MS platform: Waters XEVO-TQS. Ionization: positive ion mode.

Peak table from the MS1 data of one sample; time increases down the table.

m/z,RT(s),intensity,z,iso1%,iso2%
601.409,378,8.6e7,-,-,-
601.473,378,8.5e7,-,-,-
579.193,378,8.5e7,-,-,-
558.130,378,8.5e7,-,-,-
746.157,378,8.4e7,-,-,-
601.345,378,8.1e7,-,-,-
701.792,378,7.9e7,-,-,-
701.984,378,6.0e7,-,-,-
702.176,378,5.2e7,-,-,-
623.368,378,5.2e7,-,-,-
623.496,378,5.2e7,-,-,-
623.432,378,5.0e7,-,-,-
623.560,378,4.7e7,-,-,-
623.688,378,4.4e7,-,-,-
623.624,378,4.3e7,-,-,-
623.048,378,4.2e7,-,-,-
623.304,378,4.1e7,-,-,-
623.176,378,3.9e7,-,-,-
623.240,378,3.8e7,-,-,-
623.112,378,3.7e7,-,-,-
622.984,378,3.2e7,-,-,-
144.760,384,4.5e7,-,-,-
144.696,384,4.5e7,-,-,-
145.080,384,4.1e7,-,-,-
144.824,384,4.0e7,-,-,-
144.504,384,3.5e7,-,-,-
144.440,384,2.8e7,-,-,-
147.065,384,2.0e7,-,-,-
278.849,384,1.9e7,-,-,-
147.001,384,1.9e7,-,-,-
146.681,384,1.8e7,-,-,-
147.194,384,1.5e7,-,-,-
279.297,384,1.5e7,-,-,-
279.361,384,1.3e7,-,-,-
145.144,386,4.5e7,-,-,-
144.632,386,4.5e7,-,-,-
145.016,386,4.1e7,-,-,-
144.568,386,3.8e7,-,-,-
145.208,386,3.6e7,-,-,-
145.272,386,2.9e7,-,-,-
146.489,386,1.4e7,-,-,-
146.425,386,1.0e7,-,-,-
371.371,388,1.6e7,-,-,-
371.499,388,1.1e7,-,-,-
147.322,388,7.8e6,-,-,-
371.243,391,2.2e7,-,-,-
371.051,391,2.2e7,-,-,-
370.987,391,2.0e7,-,-,-
370.923,391,1.9e7,-,-,-
370.859,391,1.8e7,-,-,-
371.307,391,1.7e7,-,-,-
371.179,391,1.7e7,-,-,-
370.731,391,1.6e7,-,-,-
370.795,391,1.4e7,-,-,-
371.435,391,1.2e7,-,-,-
370.667,391,9.7e6,-,-,-
371.115,393,1.9e7,-,-,-
296.970,397,9.5e7,-,-,-
87.956,397,9.4e7,-,-,-
296.585,397,7.6e7,-,-,-
278.977,397,1.7e7,-,-,-
56.127,397,1.4e7,-,-,-
318.804,399,2.4e7,-,-,-
318.932,399,2.4e7,-,-,-
318.868,399,2.3e7,-,-,-
319.188,399,2.3e7,-,-,-
319.060,399,2.3e7,-,-,-
319.124,399,2.2e7,-,-,-
319.316,399,1.7e7,-,-,-
655.250,401,6.7e7,-,-,-
654.481,401,4.4e7,-,-,-
655.890,401,3.8e7,-,-,-
655.506,401,3.8e7,-,-,-
655.442,401,3.6e7,-,-,-
657.554,401,3.4e7,-,-,-
655.826,401,3.4e7,-,-,-
657.490,401,3.1e7,-,-,-
655.570,401,3.1e7,-,-,-
657.747,401,2.8e7,-,-,-
658.835,401,2.6e7,-,-,-
657.939,401,2.5e7,-,-,-
658.067,401,2.5e7,-,-,-
654.418,401,2.4e7,-,-,-
658.195,401,2.2e7,-,-,-
658.515,401,2.1e7,-,-,-
319.252,401,1.8e7,-,-,-
279.105,401,1.7e7,-,-,-
279.041,401,1.7e7,-,-,-
659.347,401,1.4e7,-,-,-
659.411,401,1.2e7,-,-,-
279.425,401,1.0e7,-,-,-
654.994,403,9.1e7,-,-,-
654.802,403,8.3e7,-,-,-
655.186,403,7.7e7,-,-,-
654.738,403,7.7e7,-,-,-
654.674,403,7.5e7,-,-,-
654.545,403,6.1e7,-,-,-
657.298,403,5.3e7,-,-,-
655.314,403,5.2e7,-,-,-
656.466,403,4.8e7,-,-,-
655.378,403,4.0e7,-,-,-
657.426,403,3.5e7,-,-,-
655.762,403,3.4e7,-,-,-
655.634,403,3.0e7,-,-,-
657.811,403,2.9e7,-,-,-
657.618,403,2.8e7,-,-,-
658.707,403,2.8e7,-,-,-
658.899,403,2.7e7,-,-,-
657.682,403,2.7e7,-,-,-
657.874,403,2.6e7,-,-,-
658.643,403,2.6e7,-,-,-
658.003,403,2.6e7,-,-,-
658.771,403,2.6e7,-,-,-
655.698,403,2.5e7,-,-,-
658.963,403,2.5e7,-,-,-
658.579,403,2.5e7,-,-,-
659.091,403,2.3e7,-,-,-
659.027,403,2.3e7,-,-,-
659.155,403,2.2e7,-,-,-
658.131,403,2.1e7,-,-,-
659.219,403,2.0e7,-,-,-
658.451,403,1.9e7,-,-,-
658.259,403,1.8e7,-,-,-
658.387,403,1.7e7,-,-,-
659.283,403,1.6e7,-,-,-
364.008,403,9.9e6,-,-,-
461.263,405,7.7e7,-,-,-
461.135,405,7.5e7,-,-,-
460.943,405,7.4e7,-,-,-
461.199,405,7.3e7,-,-,-
461.007,405,7.2e7,-,-,-
461.071,405,7.0e7,-,-,-
461.327,405,6.7e7,-,-,-
460.879,405,6.4e7,-,-,-
461.391,405,6.4e7,-,-,-
460.815,405,5.6e7,-,-,-
461.455,405,5.5e7,-,-,-
461.520,405,5.2e7,-,-,-
460.751,405,4.9e7,-,-,-
460.687,405,4.7e7,-,-,-
461.584,405,4.0e7,-,-,-
657.362,405,4.0e7,-,-,-
461.648,405,3.2e7,-,-,-
658.323,405,1.6e7,-,-,-
167.301,407,9.4e7,-,-,-
167.365,407,5.9e7,-,-,-
98.011,407,5.7e7,-,-,-
97.883,407,5.6e7,-,-,-
98.139,407,5.4e7,-,-,-
97.755,407,5.2e7,-,-,-
98.203,407,4.9e7,-,-,-
126.381,407,4.1e7,-,-,-
214.944,407,4.1e7,-,-,-
167.429,407,4.0e7,-,-,-
214.432,407,3.8e7,-,-,-
214.560,407,3.8e7,-,-,-
98.331,407,2.6e7,-,-,-
97.435,407,2.5e7,-,-,-
166.405,407,2.3e7,-,-,-
215.264,407,2.1e7,-,-,-
167.493,407,2.0e7,-,-,-
81.488,407,1.6e7,-,-,-
100.188,407,1.4e7,-,-,-
81.296,407,1.4e7,-,-,-
99.740,407,1.3e7,-,-,-
125.484,409,1.0e8,-,-,-
166.533,409,9.9e7,-,-,-
255.989,409,9.8e7,-,-,-
255.925,409,9.4e7,-,-,-
126.317,409,9.0e7,-,-,-
255.797,409,8.9e7,-,-,-
256.117,409,8.5e7,-,-,-
255.669,409,8.4e7,-,-,-
255.541,409,8.2e7,-,-,-
255.605,409,8.2e7,-,-,-
256.053,409,8.2e7,-,-,-
256.182,409,7.5e7,-,-,-
166.469,409,7.2e7,-,-,-
255.477,409,6.8e7,-,-,-
256.246,409,6.7e7,-,-,-
97.947,409,6.1e7,-,-,-
97.819,409,5.7e7,-,-,-
97.691,409,5.4e7,-,-,-
98.075,409,5.4e7,-,-,-
255.413,409,5.3e7,-,-,-
97.627,409,4.8e7,-,-,-
97.563,409,4.5e7,-,-,-
214.752,409,4.4e7,-,-,-
214.688,409,4.0e7,-,-,-
215.072,409,4.0e7,-,-,-
98.267,409,3.9e7,-,-,-
214.880,409,3.9e7,-,-,-
214.816,409,3.9e7,-,-,-
215.008,409,3.7e7,-,-,-
138.869,409,3.7e7,-,-,-
139.061,409,3.7e7,-,-,-
139.189,409,3.6e7,-,-,-
138.997,409,3.4e7,-,-,-
138.933,409,3.4e7,-,-,-
215.136,409,3.4e7,-,-,-
